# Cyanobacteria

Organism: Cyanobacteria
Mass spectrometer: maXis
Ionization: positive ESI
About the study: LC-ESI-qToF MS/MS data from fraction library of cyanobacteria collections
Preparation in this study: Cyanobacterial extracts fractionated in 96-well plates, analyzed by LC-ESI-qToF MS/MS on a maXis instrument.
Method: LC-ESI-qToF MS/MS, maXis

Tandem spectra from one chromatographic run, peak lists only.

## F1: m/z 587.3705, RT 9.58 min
ion 169.1078: 8
ion 189.0134: 8
ion 226.9489: 7
ion 255.1930: 7
ion 258.2799: 8
ion 261.0574: 7
ion 263.1518: 7
ion 336.8568: 7
ion 396.7716: 8
ion 455.1960: 7
ion 470.3479: 6
ion 513.8980: 6
ion 525.3343: 17
ion 526.3257: 6
ion 527.3499: 100
ion 528.3547: 73
ion 529.3502: 15
ion 538.8141: 6
ion 551.3275: 8
ion 566.8904: 7
ion 584.3495: 8
ion 587.3672: 56

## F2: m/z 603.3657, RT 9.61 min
ion 376.2355: 8
ion 393.2378: 12
ion 405.2042: 8
ion 416.2660: 8
ion 433.2705: 10
ion 457.2718: 40
ion 458.2728: 17
ion 462.2728: 7
ion 476.2849: 18
ion 477.2902: 7
ion 497.2976: 11
ion 498.3033: 9
ion 517.2922: 47
ion 518.2963: 18
ion 525.3345: 34
ion 526.3380: 14
ion 543.3428: 100
ion 544.3462: 33
ion 545.3535: 15
ion 557.3181: 23
ion 558.3242: 9
ion 603.3663: 73

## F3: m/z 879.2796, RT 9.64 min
ion 172.1149: 31
ion 268.0205: 5
ion 286.0395: 5
ion 471.1038: 100
ion 472.1070: 24
ion 473.1018: 53
ion 474.1071: 10
ion 475.1040: 9

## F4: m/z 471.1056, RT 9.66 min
ion 116.0523: 15
ion 148.8341: 5
ion 162.9072: 4
ion 172.1143: 38
ion 172.1415: 4
ion 173.1140: 7
ion 174.1105: 8
ion 204.0922: 4
ion 268.0363: 4
ion 270.0407: 5
ion 279.0101: 4
ion 286.0391: 4
ion 289.0356: 4
ion 297.7971: 4
ion 297.8246: 4
ion 349.2718: 4
ion 356.0856: 4
ion 467.5288: 4
ion 468.5394: 12
ion 469.2976: 4
ion 469.5465: 4
ion 471.1056: 100

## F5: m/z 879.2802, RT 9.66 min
ion 116.0565: 4
ion 128.1367: 4
ion 158.9634: 6
ion 172.1132: 10
ion 173.1127: 4
ion 226.9504: 15
ion 286.0306: 11
ion 288.0359: 4
ion 288.9138: 4
ion 320.8684: 4
ion 324.1496: 4
ion 329.8902: 4
ion 471.1050: 100
ion 472.1038: 34
ion 473.1023: 78
ion 474.0989: 18
ion 475.1028: 15
ion 476.1120: 4
ion 497.2769: 4
ion 584.7946: 5
ion 744.9003: 4
ion 802.3129: 4

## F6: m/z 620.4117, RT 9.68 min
ion 137.0901: 4
ion 263.1190: 4
ion 268.9655: 5
ion 291.2287: 4
ion 363.1658: 4
ion 364.1641: 5
ion 377.1766: 4
ion 380.7761: 4
ion 409.1825: 5
ion 416.8773: 4
ion 471.1414: 4
ion 555.3667: 5
ion 559.3134: 6
ion 577.3719: 5
ion 589.5058: 4
ion 609.9126: 4
ion 612.9984: 4
ion 617.9312: 4
ion 618.4439: 9
ion 618.5316: 4
ion 618.6041: 4
ion 620.4062: 100

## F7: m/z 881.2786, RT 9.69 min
ion 107.0498: 7
ion 117.0547: 6
ion 158.9607: 6
ion 172.1156: 32
ion 226.9515: 9
ion 286.0439: 7
ion 287.0389: 10
ion 352.1116: 7
ion 362.9283: 7
ion 425.1469: 6
ion 430.9215: 6
ion 445.7286: 6
ion 471.1041: 100
ion 471.6643: 7
ion 472.1032: 37
ion 473.1006: 79
ion 474.1039: 21
ion 474.1920: 7
ion 475.0939: 11
ion 614.3246: 6
ion 673.1492: 6
ion 806.4385: 6

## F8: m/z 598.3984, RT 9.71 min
ion 141.0639: 9
ion 188.9887: 8
ion 226.9526: 8
ion 254.1509: 10
ion 276.1519: 9
ion 278.3358: 7
ion 311.3042: 7
ion 336.2578: 7
ion 359.1909: 7
ion 367.2932: 8
ion 370.2515: 7
ion 402.2971: 7
ion 436.2584: 7
ion 444.8788: 8
ion 457.2751: 7
ion 461.1000: 8
ion 570.3592: 13
ion 588.4343: 12
ion 595.9160: 14
ion 596.3521: 11
ion 596.4096: 7
ion 598.3953: 100

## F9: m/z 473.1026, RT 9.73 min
ion 116.0541: 11
ion 120.9719: 6
ion 129.9910: 6
ion 162.8998: 6
ion 172.1152: 61
ion 217.9512: 6
ion 220.8846: 8
ion 226.9464: 5
ion 261.1925: 7
ion 286.0359: 11
ion 296.0279: 6
ion 299.1936: 7
ion 319.2189: 6
ion 352.1162: 8
ion 361.1933: 6
ion 371.2445: 5
ion 419.2800: 5
ion 457.3047: 5
ion 471.1044: 100
ion 471.3311: 16
ion 471.3677: 13
ion 473.1012: 83

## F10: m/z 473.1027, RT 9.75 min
ion 116.0510: 9
ion 128.1440: 4
ion 158.9609: 5
ion 172.1159: 22
ion 174.1134: 7
ion 200.8666: 4
ion 218.9600: 3
ion 222.8826: 4
ion 224.1323: 4
ion 226.9517: 5
ion 251.8779: 3
ion 270.0247: 3
ion 322.8789: 4
ion 323.2402: 4
ion 381.2972: 4
ion 384.1162: 4
ion 405.0243: 4
ion 470.4598: 3
ion 470.9521: 4
ion 471.1049: 100
ion 471.3249: 5
ion 473.1041: 62

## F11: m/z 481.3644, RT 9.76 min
ion 172.1187: 27
ion 256.8902: 32
ion 271.1901: 42
ion 326.2458: 35
ion 349.3129: 28
ion 358.2184: 46
ion 381.2791: 29
ion 383.4572: 35
ion 393.2626: 34
ion 402.2492: 35
ion 411.1194: 31
ion 412.1976: 28
ion 416.3133: 33
ion 434.1202: 46
ion 439.1342: 43
ion 440.1415: 39
ion 441.1223: 35
ion 463.3549: 24
ion 479.3458: 42
ion 479.3817: 42
ion 481.3593: 100

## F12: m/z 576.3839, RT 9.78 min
ion 135.0587: 4
ion 178.1123: 4
ion 181.0996: 4
ion 226.9539: 4
ion 254.1382: 5
ion 264.1663: 4
ion 344.9593: 4
ion 358.2748: 7
ion 421.2618: 4
ion 437.8811: 4
ion 442.8668: 4
ion 447.9168: 4
ion 479.3118: 4
ion 513.3320: 4
ion 533.8539: 4
ion 561.9296: 4
ion 565.4027: 4
ion 566.3970: 4
ion 573.3783: 5
ion 574.3918: 5
ion 574.4590: 4
ion 576.3816: 100

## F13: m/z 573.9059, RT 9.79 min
ion 149.1305: 26
ion 159.9687: 28
ion 195.0143: 28
ion 226.9402: 32
ion 253.1524: 30
ion 261.1214: 30
ion 271.2326: 30
ion 288.0216: 28
ion 300.2372: 42
ion 304.9075: 28
ion 314.6808: 29
ion 360.1873: 26
ion 403.3475: 26
ion 414.2973: 28
ion 424.3352: 26
ion 439.2482: 32
ion 458.2755: 28
ion 525.3165: 29
ion 541.3436: 31
ion 565.3910: 33
ion 565.8823: 100
ion 570.3800: 31

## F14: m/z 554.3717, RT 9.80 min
ion 133.0865: 5
ion 150.0581: 5
ion 177.1069: 5
ion 215.0197: 4
ion 226.9527: 5
ion 317.1751: 5
ion 336.2542: 6
ion 380.2798: 5
ion 420.8794: 11
ion 440.2669: 7
ion 464.5167: 4
ion 484.3406: 5
ion 491.7670: 4
ion 493.3190: 5
ion 505.0031: 4
ion 543.3881: 8
ion 544.3768: 4
ion 547.9816: 5
ion 551.3384: 9
ion 551.8926: 10
ion 552.4061: 5
ion 554.3711: 100

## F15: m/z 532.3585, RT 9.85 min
ion 107.9620: 3
ion 144.0748: 3
ion 212.2472: 3
ion 243.1471: 5
ion 256.1346: 4
ion 265.1700: 4
ion 314.8396: 3
ion 332.9482: 4
ion 351.2720: 3
ion 358.2558: 4
ion 406.7482: 4
ion 471.2967: 4
ion 489.8352: 3
ion 504.5375: 3
ion 511.3782: 3
ion 521.3803: 4
ion 521.8597: 5
ion 529.3734: 14
ion 529.8809: 4
ion 530.3709: 7
ion 530.5355: 9
ion 532.3553: 100

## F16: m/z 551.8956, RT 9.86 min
ion 175.1496: 40
ion 177.1122: 37
ion 193.0154: 37
ion 226.9526: 46
ion 303.1375: 36
ion 358.7683: 36
ion 362.9272: 36
ion 380.2871: 50
ion 426.2601: 44
ion 441.2943: 36
ion 455.4161: 36
ion 474.4741: 36
ion 497.2889: 48
ion 507.9409: 38
ion 523.7710: 49
ion 529.1368: 38
ion 535.5474: 37
ion 543.3736: 74
ion 543.8851: 87
ion 548.5869: 37
ion 549.4109: 65
ion 551.8896: 100

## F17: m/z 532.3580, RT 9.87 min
ion 144.0773: 2
ion 158.9659: 3
ion 167.0923: 2
ion 194.9338: 1
ion 226.9513: 2
ion 232.1344: 2
ion 265.1604: 2
ion 395.2249: 3
ion 459.2940: 2
ion 465.2099: 2
ion 465.3280: 2
ion 487.2839: 2
ion 498.3340: 2
ion 521.3641: 4
ion 521.8663: 2
ion 525.2756: 2
ion 529.3248: 2
ion 529.3737: 3
ion 529.8765: 2
ion 530.3813: 3
ion 530.5303: 3
ion 532.3573: 100

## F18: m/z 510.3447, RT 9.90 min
ion 172.1155: 14
ion 177.1124: 24
ion 240.9097: 8
ion 256.2973: 8
ion 261.1215: 7
ion 285.2953: 8
ion 318.3210: 8
ion 329.2414: 9
ion 371.1591: 8
ion 373.7179: 8
ion 384.7367: 11
ion 441.2278: 8
ion 442.9227: 10
ion 471.8033: 8
ion 473.1029: 8
ion 490.8493: 7
ion 499.3387: 10
ion 500.3488: 7
ion 507.1253: 7
ion 507.3404: 16
ion 508.5814: 90
ion 510.3453: 100

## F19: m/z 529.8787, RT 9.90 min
ion 144.0773: 69
ion 177.1080: 48
ion 225.0570: 54
ion 226.9506: 50
ion 240.1134: 43
ion 242.9622: 48
ion 252.8834: 43
ion 254.2018: 45
ion 270.2775: 89
ion 270.3124: 43
ion 280.9018: 46
ion 305.8015: 44
ion 329.2400: 45
ion 336.7617: 61
ion 362.7114: 50
ion 395.8205: 58
ion 458.9871: 48
ion 497.8899: 48
ion 521.3659: 100
ion 521.8711: 57
ion 528.3227: 62
ion 529.8826: 74

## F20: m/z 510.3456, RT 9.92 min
ion 116.0536: 9
ion 157.0097: 5
ion 165.1657: 5
ion 199.0878: 4
ion 229.2113: 5
ion 235.1736: 5
ion 236.9135: 4
ion 238.9120: 4
ion 306.8975: 8
ion 321.1396: 4
ion 324.0494: 5
ion 329.2400: 5
ion 336.7982: 4
ion 353.2222: 4
ion 358.2599: 5
ion 471.0921: 8
ion 471.1896: 5
ion 489.1662: 5
ion 496.0264: 5
ion 499.3253: 5
ion 508.5784: 33
ion 510.3434: 100

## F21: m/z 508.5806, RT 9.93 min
ion 158.9659: 34
ion 167.0897: 42
ion 169.0973: 34
ion 184.8905: 42
ion 185.8878: 38
ion 239.8975: 36
ion 270.3262: 46
ion 279.2164: 44
ion 285.1911: 39
ion 289.9602: 53
ion 304.8833: 38
ion 407.2263: 38
ion 425.7839: 33
ion 455.3231: 40
ion 471.0964: 71
ion 471.7990: 38
ion 499.8547: 35
ion 504.7302: 33
ion 505.5622: 38
ion 506.5363: 25
ion 508.5767: 100

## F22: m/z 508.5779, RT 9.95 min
ion 184.8853: 17
ion 210.1188: 16
ion 226.9541: 17
ion 242.2803: 15
ion 256.2624: 27
ion 257.1808: 18
ion 284.3349: 19
ion 298.3129: 21
ion 306.8962: 23
ion 329.2391: 17
ion 351.6905: 18
ion 371.1601: 18
ion 413.2654: 21
ion 444.8309: 16
ion 467.8046: 18
ion 471.1030: 12
ion 471.8469: 20
ion 490.5807: 31
ion 499.3529: 19
ion 505.8670: 17
ion 506.5659: 39
ion 508.5795: 100

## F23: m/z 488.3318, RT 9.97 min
ion 121.0595: 5
ion 141.1681: 5
ion 156.0984: 6
ion 184.9043: 5
ion 207.0460: 7
ion 235.1556: 4
ion 304.0848: 5
ion 351.1943: 4
ion 352.8935: 4
ion 385.3737: 5
ion 407.2910: 5
ion 421.8427: 5
ion 430.9087: 4
ion 477.3307: 5
ion 477.4537: 5
ion 480.4548: 4
ion 480.8083: 4
ion 485.3706: 7
ion 485.8314: 4
ion 486.1298: 4
ion 486.5160: 4
ion 488.3330: 100

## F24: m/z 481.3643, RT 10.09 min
ion 176.1193: 7
ion 179.1044: 7
ion 228.1505: 9
ion 228.2781: 6
ion 259.1660: 8
ion 297.2181: 11
ion 313.2114: 19
ion 314.2187: 7
ion 329.2440: 12
ion 355.2577: 13
ion 380.2636: 6
ion 381.2752: 12
ion 382.2805: 7
ion 393.3059: 6
ion 423.3219: 6
ion 439.1266: 6
ion 440.1397: 8
ion 441.3036: 6
ion 463.3531: 33
ion 464.1651: 6
ion 464.3601: 11
ion 481.3646: 100

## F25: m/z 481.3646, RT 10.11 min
ion 163.0215: 7
ion 193.1198: 7
ion 261.1904: 7
ion 287.1957: 13
ion 297.2209: 9
ion 313.2136: 38
ion 325.2434: 8
ion 326.2583: 9
ion 327.2242: 8
ion 330.2482: 7
ion 355.2751: 7
ion 381.2783: 6
ion 393.3123: 8
ion 395.2932: 7
ion 411.3214: 14
ion 439.1360: 8
ion 463.3540: 46
ion 464.3536: 29
ion 465.3681: 14
ion 478.3449: 10
ion 479.3460: 8
ion 481.3636: 100

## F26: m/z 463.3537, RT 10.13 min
ion 133.0838: 62
ion 158.9634: 51
ion 188.0731: 61
ion 226.9498: 73
ion 242.2862: 55
ion 243.0396: 62
ion 250.1655: 45
ion 270.3239: 60
ion 346.7841: 48
ion 347.7892: 46
ion 393.3018: 100
ion 401.9178: 65
ion 427.3869: 45
ion 460.7752: 54
ion 461.1811: 51
ion 461.3424: 54

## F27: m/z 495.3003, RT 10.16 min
ion 158.9600: 1
ion 192.0851: 1
ion 212.9760: 1
ion 226.9498: 2
ion 242.2803: 2
ion 243.0741: 1
ion 270.3225: 1
ion 288.9176: 1
ion 307.8971: 1
ion 318.7902: 1
ion 325.2977: 1
ion 331.1861: 1
ion 344.0547: 1
ion 362.9348: 1
ion 373.2798: 1
ion 393.2986: 1
ion 413.2692: 1
ion 431.8056: 1
ion 473.5433: 1
ion 492.5514: 1
ion 493.5586: 1
ion 495.2997: 100

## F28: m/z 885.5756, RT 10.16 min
ion 301.1409: 4
ion 413.2649: 29
ion 414.2694: 9
ion 494.5658: 10
ion 495.2997: 100
ion 495.5656: 6
ion 496.3020: 28
ion 497.3035: 5
ion 885.5709: 6

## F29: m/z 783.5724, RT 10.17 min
ion 158.9622: 5
ion 160.9673: 5
ion 226.9506: 11
ion 243.9317: 5
ion 255.0627: 6
ion 281.0989: 5
ion 301.1465: 5
ion 389.3361: 5
ion 393.2970: 100
ion 394.3008: 25
ion 395.3037: 8
ion 398.1923: 6
ion 400.8498: 6
ion 404.9286: 5
ion 413.2656: 32
ion 414.2710: 21
ion 430.9154: 9
ion 478.2760: 5
ion 496.2884: 5
ion 545.1111: 6
ion 745.7871: 6
ion 781.5369: 5

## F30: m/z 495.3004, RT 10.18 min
ion 158.9618: 3
ion 208.1559: 1
ion 213.7960: 1
ion 226.9493: 4
ion 242.2836: 1
ion 243.2884: 1
ion 245.1359: 1
ion 261.8460: 1
ion 286.9825: 1
ion 294.9435: 1
ion 357.1590: 1
ion 382.8111: 1
ion 413.2697: 1
ion 430.9171: 1
ion 449.2498: 1
ion 454.3814: 1
ion 471.7881: 2
ion 492.5497: 1
ion 492.9467: 1
ion 493.1987: 1
ion 493.5530: 2
ion 495.3008: 100
